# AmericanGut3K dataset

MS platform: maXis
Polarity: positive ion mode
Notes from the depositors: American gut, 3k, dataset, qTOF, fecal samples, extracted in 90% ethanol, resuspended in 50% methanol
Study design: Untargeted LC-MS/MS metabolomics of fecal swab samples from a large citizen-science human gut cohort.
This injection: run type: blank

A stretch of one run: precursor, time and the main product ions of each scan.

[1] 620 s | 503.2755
501.3853 (27), 501.3391 (36), 472.5391 (34), 458.2753 (42), 457.2814 (100), 438.1984 (26), 433.2415 (25), 415.2420 (23), 412.2411 (22), 399.2339 (42), 381.2841 (29), 368.9846 (37), 350.2431 (22), 349.1185 (29), 348.2884 (30), 322.2516 (22), 311.2839 (41), 281.2159 (34), 270.8038 (34), 175.0970 (38), 162.0445 (25)

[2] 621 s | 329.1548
329.1545 (100), 327.2091 (6), 321.0026 (7), 312.3189 (4), 288.0006 (4), 286.9929 (7), 284.1619 (4), 252.1223 (5), 233.0360 (4), 214.1230 (4), 90.9715 (6)

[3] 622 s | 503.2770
503.2828 (100), 501.5145 (3), 501.3736 (11), 501.3291 (12), 495.8314 (5), 492.1377 (4), 485.3202 (2), 457.2816 (13), 441.1101 (2), 437.1926 (5), 436.1111 (4), 419.2279 (2), 404.3380 (3), 399.2282 (2), 385.9528 (2), 353.9901 (2), 324.2664 (2), 282.2732 (2), 200.1440 (3), 171.0610 (2), 157.1071 (4), 135.0195 (2)

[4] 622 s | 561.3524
559.8492 (5), 559.5196 (39), 559.3771 (100), 559.2910 (4), 559.1532 (7), 557.0530 (6), 554.9270 (8), 531.3492 (4), 519.0021 (4), 516.3196 (4), 515.3220 (11), 504.2806 (4), 457.2856 (4), 445.2618 (4), 422.2365 (3), 418.8094 (4), 337.3123 (3), 310.3111 (9), 299.3028 (4), 226.1197 (4), 161.1258 (5), 129.0695 (4)

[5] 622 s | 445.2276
443.3475 (82), 443.3143 (100), 406.1763 (29), 399.2443 (42), 399.0078 (26), 341.1845 (25), 321.1567 (18), 278.0132 (32), 237.1431 (34), 205.1184 (22), 179.0687 (24), 167.0589 (27), 89.0666 (41)

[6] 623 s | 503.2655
501.3753 (48), 501.3415 (100), 500.1300 (44), 495.9740 (48), 489.5301 (48), 458.2739 (75), 457.2740 (98), 457.2143 (69), 445.0741 (52), 437.2323 (42), 436.9831 (81), 435.2308 (42), 411.6878 (54), 399.2467 (81), 369.2281 (35), 348.2713 (50), 331.2108 (46), 282.2875 (88), 280.3015 (50), 224.2331 (50), 166.0962 (60), 159.0937 (40)

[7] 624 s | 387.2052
385.2880 (42), 385.2483 (100), 385.1129 (18), 385.0158 (30), 344.9656 (22), 341.1912 (53), 327.1970 (29), 283.1487 (28), 244.9342 (29), 216.9254 (33), 192.8590 (34), 146.9096 (23)

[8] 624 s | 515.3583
515.3536 (100), 513.4501 (4), 513.3509 (3), 513.2831 (5), 512.4871 (5), 469.3208 (4), 453.2440 (4), 447.2420 (4), 423.4515 (4), 411.2798 (4), 379.0463 (6), 336.8090 (5), 283.2533 (4), 177.1632 (8), 163.0748 (7), 101.0724 (5)

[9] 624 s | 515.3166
513.5042 (100), 513.3703 (45), 512.4921 (45), 500.9862 (53), 472.2439 (62), 450.0783 (49), 441.1950 (36), 412.2848 (38), 293.2500 (38), 293.0615 (51), 253.1382 (36)

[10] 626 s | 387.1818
385.2603 (100), 343.2063 (25), 343.1766 (29), 342.2068 (16), 341.2025 (32), 341.1704 (32), 339.2519 (29), 296.2732 (24), 295.1856 (17), 241.0981 (18), 161.1126 (31)

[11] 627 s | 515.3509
515.3549 (100), 513.5125 (5), 513.3721 (2), 513.3408 (2), 513.2844 (3), 512.4940 (4), 512.4495 (2), 502.6508 (2), 473.2748 (3), 470.3672 (3), 469.3098 (4), 432.3603 (3), 347.0151 (3), 294.3197 (5), 283.2678 (6), 275.1076 (3), 256.2644 (3), 213.0463 (5)

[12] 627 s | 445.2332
445.2389 (100), 443.3282 (13), 443.3000 (21), 442.3426 (5), 439.3643 (6), 402.2437 (3), 400.2431 (3), 399.2337 (10), 399.1776 (3), 358.1943 (4), 342.1978 (3), 273.1616 (3), 272.9938 (4), 236.9627 (4), 191.0215 (3), 159.1964 (7), 80.9480 (3)

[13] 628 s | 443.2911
443.2911 (100), 441.2727 (14), 400.2389 (14), 399.2387 (20), 383.2558 (11), 353.2188 (18), 341.1938 (14), 285.2633 (10), 269.0807 (16), 191.0984 (19), 127.0351 (14), 84.0838 (26)

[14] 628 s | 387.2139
385.2836 (100), 385.2595 (95), 343.9309 (19), 341.1879 (36), 283.1426 (42), 281.0495 (24), 237.1554 (48), 225.0388 (23), 216.9233 (26), 149.1329 (25), 148.1211 (29), 119.0085 (26)

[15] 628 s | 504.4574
504.4526 (100), 502.4494 (13), 501.3827 (8), 501.3406 (11), 485.3785 (6), 459.2770 (6), 458.2854 (9), 457.2775 (19), 437.1906 (11), 413.2819 (8), 399.2284 (7), 375.3517 (9), 351.2824 (6), 322.2681 (6), 314.3768 (8), 255.1579 (9), 194.1519 (8), 183.0598 (7), 159.0874 (7), 139.0726 (7), 107.9616 (7), 87.0420 (8)

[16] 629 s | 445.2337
443.3061 (100), 442.4652 (18), 439.3776 (23), 428.3586 (15), 400.2356 (16), 399.2412 (32), 376.9380 (22), 366.1370 (24), 341.1923 (22), 307.2642 (30), 299.1497 (26), 270.8392 (22), 205.1027 (30)

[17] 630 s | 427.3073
427.3025 (100), 425.2914 (5), 425.1733 (4), 383.9725 (5), 259.0889 (6), 241.1395 (6), 215.1845 (7), 193.0158 (4), 191.1728 (4), 175.1028 (6)

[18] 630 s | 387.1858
385.2616 (100), 341.1953 (34), 339.3479 (15), 283.1513 (13), 197.0162 (23), 191.0258 (16), 185.0322 (17), 168.0590 (23), 153.0892 (23), 89.0589 (23)
